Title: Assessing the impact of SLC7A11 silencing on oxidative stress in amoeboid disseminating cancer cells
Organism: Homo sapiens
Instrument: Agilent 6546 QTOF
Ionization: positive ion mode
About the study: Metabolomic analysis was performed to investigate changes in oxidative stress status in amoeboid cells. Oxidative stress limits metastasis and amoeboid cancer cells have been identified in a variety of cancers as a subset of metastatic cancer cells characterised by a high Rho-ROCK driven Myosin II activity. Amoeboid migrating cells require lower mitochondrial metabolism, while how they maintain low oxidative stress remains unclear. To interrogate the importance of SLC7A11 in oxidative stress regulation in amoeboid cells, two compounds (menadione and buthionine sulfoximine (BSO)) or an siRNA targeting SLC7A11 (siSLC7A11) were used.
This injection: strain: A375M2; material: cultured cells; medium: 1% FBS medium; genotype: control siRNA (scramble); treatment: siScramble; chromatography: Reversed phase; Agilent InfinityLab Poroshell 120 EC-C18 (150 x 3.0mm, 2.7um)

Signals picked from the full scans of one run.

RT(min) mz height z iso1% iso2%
0.17 437.233 1.4e4 - - -
0.17 525.286 1.0e4 - - -
0.17 657.363 1.0e4 - - -
0.18 101.107 2.5e4 - - -
0.18 350.890 1.8e4 - - -
0.18 560.468 1.3e4 - - -
0.18 220.933 1.2e4 - - -
0.18 418.878 1.2e4 - - -
0.18 104.106 9.7e3 - - -
0.18 480.848 7.8e3 - - -
0.18 334.913 6.8e3 - - -
0.18 613.341 5.5e3 - - -
0.18 548.834 5.2e3 - - -
0.18 464.871 5.1e3 - - -
0.20 282.903 2.2e4 - - -
0.20 396.883 7.5e3 - - -
0.20 574.458 7.0e3 - - -
0.20 266.926 6.3e3 - - -
0.20 604.787 6.2e3 - - -
0.22 128.019 2.5e4 1 16 20
0.22 162.973 2.4e4 - - -
0.22 328.896 1.6e4 - - -
0.22 474.831 1.5e4 - - -
0.22 218.909 1.2e4 - - -
0.22 170.927 1.2e4 - - -
0.22 458.853 1.1e4 - - -
0.22 215.920 1.0e4 - - -
0.22 355.366 6.5e3 - - -
0.22 232.889 5.5e3 - - -
0.23 125.986 9.8e3 - - -
0.23 311.311 9.2e3 - - -
0.23 100.956 7.6e3 - - -
0.23 210.888 6.6e3 - - -
0.23 162.982 5.7e3 - - -
0.25 136.930 2.6e4 - - -
0.25 140.001 2.0e4 - - -
0.25 186.006 1.9e4 - - -
0.25 174.877 1.4e4 - - -
0.25 126.967 7.5e3 - - -
0.28 116.088 9.7e3 - - -
0.28 168.912 7.5e3 - - -
0.30 160.180 2.1e4 1 15 -
0.30 143.153 8.7e3 - - -
0.30 127.131 6.2e3 - - -
0.33 320.851 8.0e3 - - -
0.35 120.935 1.8e4 - - -
0.35 282.892 1.2e4 1 26 -
0.37 126.936 2.7e4 - - -
0.37 252.863 1.5e4 - - -
0.37 302.891 5.3e3 - - -
0.38 225.901 6.6e3 - - -
0.38 304.886 6.6e3 - - -
0.38 258.880 5.7e3 - - -
0.38 273.953 5.5e3 - - -
0.40 233.890 1.0e4 - - -
0.40 255.943 1.0e4 - - -
0.40 450.808 9.9e3 - - -
0.40 109.942 6.9e3 - - -
0.40 340.846 6.8e3 - - -
0.40 224.886 6.4e3 - - -
0.40 642.736 6.2e3 - - -
0.40 648.748 5.6e3 - - -
0.42 118.947 1.1e4 - - -
0.42 218.888 7.5e3 - - -
0.42 242.916 6.0e3 - - -
0.42 216.921 5.2e3 - - -
0.43 626.770 1.0e4 - - -
0.43 288.840 6.9e3 - - -
0.43 456.825 6.1e3 - - -
0.43 648.754 5.2e3 - - -
0.45 434.843 1.5e4 - - -
0.45 824.713 6.6e3 - - -
0.45 818.696 5.6e3 - - -
0.47 394.847 6.5e3 - - -
0.47 632.784 5.3e3 - - -
0.48 410.816 9.8e3 - - -
0.48 396.885 8.2e3 - - -
0.48 1000.671 5.3e3 - - -
0.50 196.916 1.7e4 - - -
0.50 604.790 1.6e4 - - -
0.50 206.928 7.5e3 - - -
0.50 978.693 6.7e3 - - -
0.50 207.923 6.1e3 - - -
0.50 314.877 5.9e3 - - -
0.52 414.840 1.3e4 - - -
0.52 610.805 1.2e4 - - -
0.52 118.086 9.5e3 - - -
0.52 802.731 9.3e3 - - -
0.52 788.747 5.5e3 - - -
0.53 590.802 1.6e4 - - -
0.53 780.752 1.3e4 - - -
0.53 466.327 1.1e4 1 28 -
0.53 962.735 8.5e3 - - -
0.53 418.876 6.0e3 - - -
0.57 398.873 1.7e4 - - -
0.57 964.708 6.6e3 - - -
0.58 126.054 2.4e4 - - -
0.58 531.405 2.3e4 - - -
0.58 103.955 6.2e3 - - -
0.58 956.735 5.7e3 - - -
0.58 354.859 5.5e3 - - -
0.60 750.797 1.3e4 - - -
0.60 956.715 1.0e4 - - -
0.60 1292.662 7.6e3 - - -
0.62 766.765 1.2e4 - - -
0.63 1080.743 1.7e4 1 16 -
0.63 926.759 8.9e3 - - -
0.63 532.409 8.1e3 - - -
0.63 1316.633 6.0e3 - - -
0.65 358.881 1.1e4 - - -
0.65 942.728 9.9e3 - - -
0.65 1102.722 9.3e3 - - -
0.67 728.818 2.0e4 - - -
0.67 726.838 1.8e4 1 15 -
0.67 918.769 1.8e4 1 13 10
0.67 940.748 1.7e4 - - -
0.67 904.781 1.6e4 - - -
0.67 1094.732 1.3e4 - - -
0.67 1132.678 8.8e3 1 22 -
0.67 704.859 7.7e3 - - -
0.67 1270.694 6.2e3 - - -
0.68 198.962 1.4e4 - - -
0.68 528.896 1.2e4 - - -
0.68 1118.690 1.1e4 - - -
0.68 1292.673 1.0e4 - - -
0.68 1276.696 5.5e3 1 39 -
0.70 405.845 1.6e4 - - -
0.70 902.800 1.4e4 - - -
0.70 1078.764 1.2e4 1 18 -
0.70 603.793 6.6e3 - - -
0.70 1254.727 6.5e3 - - -
0.70 110.939 5.9e3 - - -
0.70 933.732 5.7e3 - - -
0.70 1308.643 5.4e3 - - -
0.70 779.750 5.4e3 - - -
0.70 795.717 5.2e3 - - -
0.72 574.835 1.3e4 - - -
0.72 924.783 1.2e4 - - -
0.72 1294.653 7.0e3 - - -
0.72 1118.712 6.4e3 - - -
0.72 1308.636 5.5e3 - - -
0.72 1468.649 5.4e3 - - -
0.72 1294.671 5.4e3 - - -
0.72 1056.785 5.3e3 - - -
0.73 1292.673 1.0e4 - - -
0.73 757.770 7.0e3 - - -
0.73 1276.708 6.8e3 1 31 -
0.73 114.091 6.3e3 - - -
0.73 1468.632 6.2e3 1 33 52
0.75 1109.696 5.6e3 - - -
0.75 1138.700 5.5e3 - - -
0.77 880.821 7.0e3 - - -
0.77 1490.617 5.4e3 - - -
0.78 551.867 5.6e3 - - -
0.80 581.808 2.0e4 - - -
0.80 1132.679 8.2e3 - - -
0.80 1254.729 6.4e3 - - -
0.80 603.787 5.9e3 - - -
0.82 177.974 8.3e3 - - -
0.82 1314.652 6.6e3 - - -
0.82 178.974 6.2e3 - - -
0.82 160.964 6.1e3 - - -
0.83 1116.710 1.4e4 1 19 -
0.83 942.735 7.7e3 - - -
0.83 1138.690 7.6e3 - - -
0.85 1078.785 5.7e3 - - -
0.87 159.963 6.4e3 - - -
0.87 1308.631 5.5e3 - - -
0.87 408.852 5.3e3 - - -
0.88 356.892 1.1e4 - - -
0.88 375.904 9.7e3 - - -
0.88 1100.744 9.1e3 - - -
0.88 1122.726 6.5e3 - - -
0.90 372.870 2.6e4 - - -
0.93 572.858 1.6e4 - - -
0.93 923.008 1.6e4 1 20 -
0.93 198.961 1.3e4 - - -
0.95 252.143 8.0e3 - - -
0.97 926.761 8.1e3 - - -
0.98 962.729 8.6e3 - - -
0.98 392.883 7.2e3 - - -
1.00 419.085 1.1e4 1 33 -
1.00 1138.705 7.2e3 - - -
1.00 1314.656 6.3e3 - - -
1.02 748.820 1.4e4 - - -
1.02 394.872 8.5e3 - - -
1.02 946.764 7.2e3 - - -
1.02 1154.652 5.4e3 - - -
1.07 764.786 2.1e4 1 12 23
1.10 619.755 6.3e3 - - -
1.13 396.895 2.1e4 - - -
1.15 508.000 5.9e3 - - -
1.18 786.767 1.1e4 - - -
1.18 391.884 7.5e3 - - -
1.20 214.927 2.0e4 - - -
1.20 594.839 8.3e3 - - -
1.22 770.803 7.7e3 - - -
1.22 978.694 5.6e3 - - -
1.27 136.061 8.2e3 - - -
1.30 748.829 5.6e3 - - -
